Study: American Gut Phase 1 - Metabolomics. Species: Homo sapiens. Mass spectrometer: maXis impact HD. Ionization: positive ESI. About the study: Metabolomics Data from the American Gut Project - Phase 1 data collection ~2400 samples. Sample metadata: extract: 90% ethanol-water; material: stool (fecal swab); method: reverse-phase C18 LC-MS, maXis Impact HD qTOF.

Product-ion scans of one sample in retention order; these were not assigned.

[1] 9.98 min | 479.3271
mass/charge|rel_int
479.3226|100
477.2585|3
458.9591|3
439.2820|3
438.0051|3
437.3644|3
434.9037|2
433.1710|3
413.1509|3
312.1295|3
311.1294|2
267.1726|6
252.2318|4
203.1067|3
175.1313|4
166.0894|4
145.0221|4
140.0119|3
133.0823|3
124.9409|10
123.1163|4
98.9835|14

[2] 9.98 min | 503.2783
mass/charge|rel_int
503.2810|100
501.4035|4
501.3416|16
501.2630|2
501.0876|2
459.2881|6
458.2893|5
457.2893|12
457.2282|3
441.2958|4
413.2777|4
321.2540|2
319.8044|3
319.1891|2
318.7447|3
318.2798|5
283.2722|5
268.0479|3
175.1148|3

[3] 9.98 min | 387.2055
mass/charge|rel_int
385.2898|33
385.2530|100
371.2211|9
341.1987|20
318.9870|13
313.1636|14
282.9298|16
268.1653|9
241.0239|7
216.9218|11

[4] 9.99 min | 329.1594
mass/charge|rel_int
327.3828|43
327.2977|43
327.2469|62
327.0799|36
283.1530|38
249.2221|36
213.1469|75
210.8034|30
208.1332|53
180.9166|38
165.1118|32
150.1013|38
90.9765|100

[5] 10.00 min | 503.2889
mass/charge|rel_int
503.2838|100
501.3810|4
501.3338|13
458.2771|11
457.2723|8
437.1903|4
399.2381|9
387.2522|3
337.2232|6
303.1754|3
241.1970|3

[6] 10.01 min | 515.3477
mass/charge|rel_int
513.5342|39
513.4993|36
513.3455|72
512.5068|100
512.3774|82
477.1662|44
469.3122|33
443.9795|34
436.9801|34
395.0327|33
336.7536|43
328.2023|44
275.0283|49
247.0408|30
230.1099|66
225.2590|52
222.2232|49
150.1007|46
133.0828|36
124.9363|51
117.0992|72
98.9820|30

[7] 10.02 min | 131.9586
mass/charge|rel_int
131.9593|31
123.9637|7
121.9656|100
87.0984|10
86.0953|14

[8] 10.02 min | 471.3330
mass/charge|rel_int
471.3297|100
469.3048|4
468.5226|4
453.3212|3
423.2643|7
411.1980|5
366.0406|6
348.9823|7
333.1029|4
333.0131|6
309.1616|5
284.1792|3
283.1724|5
277.2154|6
268.9904|6
246.1146|3

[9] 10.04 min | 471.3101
mass/charge|rel_int
469.3210|100
469.2512|72
468.8114|53
466.9226|53
434.0132|53
411.2026|91
400.9932|56
358.8660|91
351.1712|81
348.2123|56
331.8209|50
239.0867|94
180.0761|53
175.1340|72
147.1149|81

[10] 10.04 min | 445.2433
mass/charge|rel_int
445.2411|100
443.3317|12
443.2982|16
442.2844|4
420.9251|3
399.2280|12
385.1258|4
357.1810|4
342.1901|3
279.1555|4
277.0543|4
239.9010|5
228.1193|3
221.1316|5
203.1670|2
187.1242|5
149.0234|4
83.0833|4

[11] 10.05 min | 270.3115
mass/charge|rel_int
270.3151|100
85.0985|12
85.0476|8

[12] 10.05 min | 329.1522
mass/charge|rel_int
327.2204|77
286.9713|81
284.8214|74
283.1442|100
263.8922|74
169.0473|97
165.1124|84
158.9639|77
135.0003|68
90.9729|52

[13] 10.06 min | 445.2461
mass/charge|rel_int
445.2413|100
443.3387|12
443.3050|20
443.2513|4
443.2090|4
442.9807|3
429.1063|4
403.1866|4
399.2373|15
391.2192|3
385.0518|4
383.2607|3
300.1652|7
227.2052|7
168.9540|6
133.0854|4
105.0679|5

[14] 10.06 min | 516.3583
mass/charge|rel_int
516.3552|100
514.3492|12
513.9260|13
513.4847|17
513.3853|15
508.2654|17
469.3181|17
458.9781|13
445.2447|14
340.9637|17
323.1560|13
304.9924|23
301.1082|21
277.0848|14
257.2620|13
249.1970|19
230.9828|12
214.9804|16
189.0323|15
181.9254|17
154.9881|21
87.0608|30

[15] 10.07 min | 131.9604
mass/charge|rel_int
131.9631|11
123.9650|7
121.9645|100
86.0953|29

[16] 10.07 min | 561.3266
mass/charge|rel_int
561.3218|100
559.6027|3
559.5150|19
559.3810|54
558.4966|3
558.4584|3
522.2786|3
520.9918|3
519.2585|3
516.0767|4
515.3180|11
479.3230|3
469.2972|3
457.2839|6
415.2209|3
310.3103|4
247.0518|4
237.1101|3
227.2003|3
202.9642|3
130.0610|3
98.9852|3

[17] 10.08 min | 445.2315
mass/charge|rel_int
443.3306|98
443.3014|100
443.0126|9
442.3671|11
429.4917|16
404.9942|11
402.2444|19
400.2415|17
399.2351|33
375.0146|17
353.2114|12
352.3743|11
350.9324|13
311.2870|20
256.2397|12
238.9184|19
223.1202|10
163.9994|11
148.0343|12
80.9473|10

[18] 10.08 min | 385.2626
mass/charge|rel_int
385.2661|83
383.4004|16
383.2775|100
383.1729|24
341.1967|30
341.1443|13
274.9870|22
83.0829|28

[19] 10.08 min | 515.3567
mass/charge|rel_int
515.3545|100
513.3380|5
513.2883|10
512.5084|6
512.4595|6
512.3378|5
495.2906|4
472.9751|5
350.0082|4
349.1679|7
346.8476|6
345.8878|4
332.1763|6
299.1537|4
279.1934|4
274.7956|3
216.9138|5
203.1110|5
195.9843|4
168.0434|8
98.9847|5
80.9511|5

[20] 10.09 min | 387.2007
mass/charge|rel_int
387.1990|100
385.3564|5
385.3004|9
385.2558|30
385.2118|3
385.1805|5
384.2959|3
343.2000|4
342.1972|2
341.1874|14
339.3385|4
327.2019|3
307.1859|2
275.1236|3
239.1784|4

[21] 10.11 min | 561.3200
mass/charge|rel_int
561.3225|85
559.5159|26
559.3843|100
559.3043|4
559.0019|5
519.2455|7
515.3164|11
505.2727|4
504.9716|4
500.9865|5
499.0402|4
457.2779|5
443.2541|4
390.9911|4
311.2953|6
308.2898|4
299.3131|4
282.2694|8
226.9468|6
212.1334|4
184.8951|4
124.0920|4

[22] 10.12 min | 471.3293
mass/charge|rel_int
471.3307|100
469.2685|9
468.9938|4
468.5534|4
468.3681|4
467.5370|5
451.3479|4
410.1935|5
409.1783|6
397.1883|4
284.1732|6
263.2406|8
154.0889|8
133.0885|5
90.9796|4
81.0713|5

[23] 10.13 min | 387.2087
mass/charge|rel_int
385.2907|100
385.2457|56
371.2321|24
342.9600|24
342.1841|21
341.9015|20
341.1898|54
295.2135|32
283.1687|32
283.1486|29
225.0446|47
221.1352|55
216.1093|40

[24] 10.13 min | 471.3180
mass/charge|rel_int
466.8744|72
464.7285|55
451.4063|69
409.1772|100
401.0942|97
384.2636|66
238.9125|93

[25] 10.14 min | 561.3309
mass/charge|rel_int
561.3243|100
559.5172|21
559.3791|86
558.5051|4
538.0329|3
536.3858|5
519.2360|3
516.3190|7
515.3184|7
512.9503|3
481.2509|3
478.9923|3
457.2745|3
392.7494|4
390.9094|4
364.0366|3
310.3110|9
254.1439|3
219.1610|2
203.1279|3
124.0861|3
88.0473|4

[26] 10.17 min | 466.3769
mass/charge|rel_int
466.3777|100
464.2070|71
459.4882|81
421.3655|75
407.2392|44
355.7422|58
353.1854|48
345.2453|33
339.1969|40
283.1656|73
283.0783|40
267.1481|40
239.1555|100
213.1987|54
177.1577|58
162.0659|52
135.0052|83
133.0834|35
111.0808|35
89.0618|40

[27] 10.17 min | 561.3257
mass/charge|rel_int
561.3228|100
559.5186|32
559.3812|80
559.2512|6
558.4005|5
554.6929|5
549.6680|5
536.9686|4
517.3176|5
515.3244|14
473.2744|10
469.2774|4
325.0777|4
321.1137|5
315.1878|4
310.3061|4
297.0692|4
282.2746|5
205.1339|4
193.0798|4
191.1002|4
135.1208|6

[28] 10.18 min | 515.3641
mass/charge|rel_int
513.3809|59
513.3263|100
512.4702|70
512.3766|91
512.2584|52
502.4860|98
472.2466|54
471.3286|50
469.9516|46
469.3176|76
457.3356|70
411.2679|48
392.2003|59
302.2439|52
256.2643|52
242.9273|59
231.1560|50
230.1341|52
165.1221|48
161.0146|48
140.9709|61
84.0421|48

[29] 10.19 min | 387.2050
mass/charge|rel_int
385.2625|84
385.2286|18
385.1828|20
385.0947|24
373.1877|25
341.1870|100
325.0039|16
304.9816|29
253.1141|16
97.1012|16

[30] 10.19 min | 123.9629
mass/charge|rel_int
123.9644|100
121.9615|3

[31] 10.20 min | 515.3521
mass/charge|rel_int
515.3533|100
513.4288|4
513.3225|6
512.5024|5
512.3624|5
512.2250|4
479.3315|4
477.0122|4
474.9949|5
471.2887|4
469.3308|7
467.3884|4
363.1871|4
304.9785|4
283.2535|6
281.1053|5
280.0925|4
256.2607|4
204.0548|6
109.0987|4
101.0916|5
89.0596|6

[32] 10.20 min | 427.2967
mass/charge|rel_int
427.3030|100
425.3258|5
425.1796|3
409.1980|5
365.2035|5
359.1250|4
275.1120|5
267.1289|6
229.0045|4
203.1275|4
191.1062|6
144.9958|5
112.8642|8

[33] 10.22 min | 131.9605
mass/charge|rel_int
131.9594|11
123.9662|4
121.9662|100
86.0967|13

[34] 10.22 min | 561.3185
mass/charge|rel_int
559.5225|17
559.3785|100
559.3226|6
543.0145|4
521.2820|4
520.2802|3
519.2590|5
515.3121|9
479.3205|3
466.8623|4
427.2847|4
392.0997|4
327.3484|4
310.2987|4
300.1310|5
299.3064|4
274.0976|3
272.8914|7
256.1317|5
226.1192|3
206.8250|5
124.0886|3

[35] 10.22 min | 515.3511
mass/charge|rel_int
515.3521|100
513.4995|8
513.3718|7
513.3378|8
513.3029|5
509.8119|6
494.5815|8
470.3165|5
469.3104|4
461.2335|6
460.9214|5
457.3374|10
451.0103|7
381.0863|5
315.1161|6
244.1141|4
241.9684|8
204.9940|7
190.8968|6
157.0772|5
147.1172|4
125.1328|6

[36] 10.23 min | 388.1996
mass/charge|rel_int
388.1981|100
386.2877|18
386.2544|33
385.2896|20
353.2719|24
341.6765|38
341.1941|73
295.1886|28
89.0594|23

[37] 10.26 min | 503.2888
mass/charge|rel_int
503.2834|100
501.3826|8
501.3400|11
501.3105|5
462.9798|5
460.9952|5
457.2753|8
447.0935|7
385.1910|4
378.9899|4
372.9522|7
321.3321|5
275.0036|4
200.1602|7
190.8742|8

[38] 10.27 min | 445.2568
mass/charge|rel_int
443.4539|15
443.3375|100
443.2982|58
443.0085|13
400.2396|17
399.2332|33
341.1911|14
320.1075|14
309.1998|18
227.2080|22
201.0502|15
174.1000|28
97.0976|26

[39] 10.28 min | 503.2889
mass/charge|rel_int
503.2840|100
501.3574|12
501.3125|4
486.3639|6
459.2655|4
458.2804|3
457.2648|10
437.2021|3
436.9608|7
399.2336|3
387.2025|4
356.0213|3
242.8382|3
217.0935|4
87.0486|6

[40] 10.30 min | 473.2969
mass/charge|rel_int
471.3291|100
470.3409|5
427.3103|6
425.0980|5
360.3192|5
351.1527|10
338.1801|5
336.9981|11
233.9070|7
125.0284|4
116.9958|5
98.9854|8

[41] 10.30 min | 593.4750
mass/charge|rel_int
593.4714|100
591.3661|9
590.4468|6
590.3719|11
577.3420|3
555.3005|3
546.0477|3
543.9460|5
529.1941|3
473.3007|3
441.3144|4
440.2960|4
368.3845|4
341.2934|4
311.2935|4
310.3075|7
309.2819|3
269.0883|3
196.8718|3
190.9677|3
176.1329|3
172.9798|4

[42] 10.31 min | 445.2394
mass/charge|rel_int
445.2398|100
443.4240|3
443.3059|27
442.3675|3
442.2761|3
403.2796|4
400.3254|3
399.2348|14
379.1644|4
374.9796|3
345.2800|4
341.1923|4
285.1406|3
283.1506|4
276.9923|6
255.2285|3
222.9430|4
221.9236|5
208.9072|4
135.0035|4
98.9177|3

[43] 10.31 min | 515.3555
mass/charge|rel_int
515.3530|100
513.3443|4
512.3899|8
470.3161|3
469.3093|5
445.1551|5
444.9977|3
427.2654|5
394.2652|4
361.0302|3
344.9456|3
339.2182|4
308.9474|4
286.9808|4
283.2619|4
274.2701|6
157.1273|4
89.0583|4

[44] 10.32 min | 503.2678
mass/charge|rel_int
501.3395|79
500.2572|25
484.3585|33
483.2805|28
481.8143|27
459.2703|24
458.2964|61
457.2806|100
443.3113|30
437.2340|24
437.1774|39
413.2856|27
412.2023|40
400.2512|60
399.2326|57
338.2765|61
261.1095|55
245.0675|36
229.1172|51

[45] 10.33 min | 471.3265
mass/charge|rel_int
471.3319|100
469.3453|6
469.3127|7
468.9927|3
468.4120|4
468.3722|4
468.2719|3
438.2337|3
427.2732|4
426.3284|3
307.1119|2
287.0688|4
199.0917|4
177.1122|6
165.1235|4
100.0775|3
80.9462|3

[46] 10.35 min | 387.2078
mass/charge|rel_int
385.3439|8
385.2610|100
385.1793|26
382.9322|11
368.9901|9
341.2023|31
322.9969|8
312.3223|11
295.1842|19
80.9389|9

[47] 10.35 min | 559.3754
mass/charge|rel_int
559.3834|100
557.5164|4
557.4044|3
557.3248|4
556.5289|6
556.4194|10
556.3619|11
542.3965|3
539.3806|4
519.2581|4
518.9183|4
515.3334|8
515.2191|3
491.4339|7
458.3004|5
373.1045|3
339.1473|4
329.2228|4
263.2378|4
237.1092|6
203.1240|18
87.0421|7

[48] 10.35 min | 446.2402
mass/charge|rel_int
444.3433|51
444.2943|21
443.3363|63
443.2973|57
399.2415|100
380.0386|26
354.2339|33
329.0973|33
281.1444|22
213.1573|26

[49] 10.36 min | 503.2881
mass/charge|rel_int
503.2814|100
501.3463|14
501.3140|5
501.1945|3
500.3703|3
464.0103|2
458.2790|4
445.1469|3
437.8385|4
437.1946|4
436.9797|4
399.2339|3
371.1859|2
356.9666|3
336.9866|2
283.0833|2
266.1823|4
230.2092|2
193.9957|3
184.1394|3
177.1068|3
89.0478|3

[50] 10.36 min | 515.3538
mass/charge|rel_int
515.3560|100
513.4412|7
513.3455|4
512.3879|8
504.7457|4
488.9655|9
469.3185|10
445.2413|7
432.9757|5
349.1821|4
344.9926|5
311.1688|7
248.0487|4
170.9602|4
132.9844|7
117.0520|7
98.9895|4

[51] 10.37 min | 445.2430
mass/charge|rel_int
445.2422|100
443.3340|33
443.2956|21
401.2431|5
399.2289|11
392.7058|5
390.2142|4
379.0029|7
357.1748|4
353.1841|4
341.1846|5
327.1149|4
262.1042|3
246.0254|5
188.9574|3
167.0710|3

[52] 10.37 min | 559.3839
mass/charge|rel_int
559.3837|100
557.4091|3
557.3589|7
556.5751|3
556.4606|4
556.3860|10
519.2939|4
519.2477|4
518.9829|4
515.9645|3
515.2800|4
457.2799|9
429.2819|4
406.0498|4
385.4115|4
374.0375|4
206.8919|4
204.1194|5
190.8730|4
105.0681|4
99.0795|4
87.0424|9

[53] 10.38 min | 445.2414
mass/charge|rel_int
445.2415|100
443.3279|9
443.2976|10
427.2813|2
405.0011|3
399.3345|3
399.2394|15
380.9922|3
371.2219|3
360.1694|3
357.2219|3
354.6728|5
329.1045|3
309.1559|3
295.1826|2
279.1438|3
229.1250|3
217.0851|2
194.9897|4
163.0051|3
141.9873|3
90.9745|3

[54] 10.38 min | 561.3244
mass/charge|rel_int
561.3290|100
559.5176|35
559.3880|92
559.3260|7
558.5153|3
558.2924|3
558.1941|2
539.2778|3
522.2909|3
516.3288|3
515.3087|12
503.2513|3
457.2702|3
439.1750|4
327.8896|7
309.3318|5
263.2384|2
228.9265|4
125.1317|5

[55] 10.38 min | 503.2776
mass/charge|rel_int
503.2810|100
501.4599|4
501.3760|8
501.3327|17
500.4480|4
476.2061|3
461.1827|4
458.2737|7
457.2751|5
446.1281|3
433.2353|3
399.2748|5
366.9798|4
341.2061|3
335.2170|5
334.9911|5
320.8585|5
313.1229|6
295.1782|3
168.0738|4
151.1000|5
88.0436|3

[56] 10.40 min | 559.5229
mass/charge|rel_int
559.5155|100
557.3718|14
556.3781|21
541.3469|10
522.5553|13
518.9890|12
517.3199|9
515.3221|39
457.2793|15
443.0475|11
411.2642|7
409.1833|13
390.9924|9
339.2003|13
240.1358|8
222.9729|8
204.1344|14
145.0831|10
133.0847|11
97.1022|13
90.9751|9
87.0445|27

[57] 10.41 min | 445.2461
mass/charge|rel_int
443.3254|100
443.2256|14
442.7273|22
426.9803|13
405.9632|15
400.2362|39
399.2283|52
383.9716|15
377.0966|24
341.1869|18
334.9622|12
299.1475|18
299.1281|17
289.0047|17
288.8396|12
274.0922|20
249.1910|15
221.1397|20
208.9936|18
185.1126|20
179.9623|33
90.9772|16

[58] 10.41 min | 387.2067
mass/charge|rel_int
387.2014|100
385.2554|37
385.2179|12
370.1850|3
341.1782|8
321.0409|4
297.1197|6
283.1336|6
282.1758|5
218.9197|6
187.0288|4
183.0564|5
172.8606|5

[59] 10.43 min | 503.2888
mass/charge|rel_int
501.3797|100
501.3347|81
501.2704|40
457.2757|25
449.2180|32
437.1973|44
407.2047|43
400.2344|27
399.2187|35
343.1084|48
280.2990|35
266.9832|33
265.1151|59
211.1058|38
183.0633|30
163.8112|51
132.0016|40
87.0525|48

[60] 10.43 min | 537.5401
mass/charge|rel_int
537.5411|44
535.3265|5
534.5601|4
529.2547|6
517.0294|5
498.2739|4
490.8154|4
489.8012|11
479.3158|4
468.9813|4
438.2314|5
336.8163|5
311.1441|5
310.3044|4
299.3011|9
284.2766|4
283.2831|6
282.2810|100
281.2963|23
256.2693|6
222.0780|4
101.0726|5

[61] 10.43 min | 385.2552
mass/charge|rel_int
385.2553|100
383.2757|93
341.3663|13
341.1913|33
341.1319|12
337.1736|15
305.0405|19
301.9637|14
163.0018|39

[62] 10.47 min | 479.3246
mass/charge|rel_int
479.3237|100
476.2840|4
474.1795|4
460.2885|4
397.0480|7
391.9572|7
373.1723|8
308.2002|6
243.9368|5
242.2787|6
158.9603|7
135.1175|4
124.9325|5

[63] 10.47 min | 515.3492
mass/charge|rel_int
515.3518|100
513.3906|6
513.3241|16
513.2119|4
512.3949|4
508.0523|5
471.3018|7
454.9908|8
452.2254|5
440.3182|5
401.0447|5
399.2313|4
337.1933|6
335.3058|6
281.0986|4
231.1048|4
223.0801|5
195.0777|6
132.9869|7
131.0065|8
130.9258|4
94.9811|7
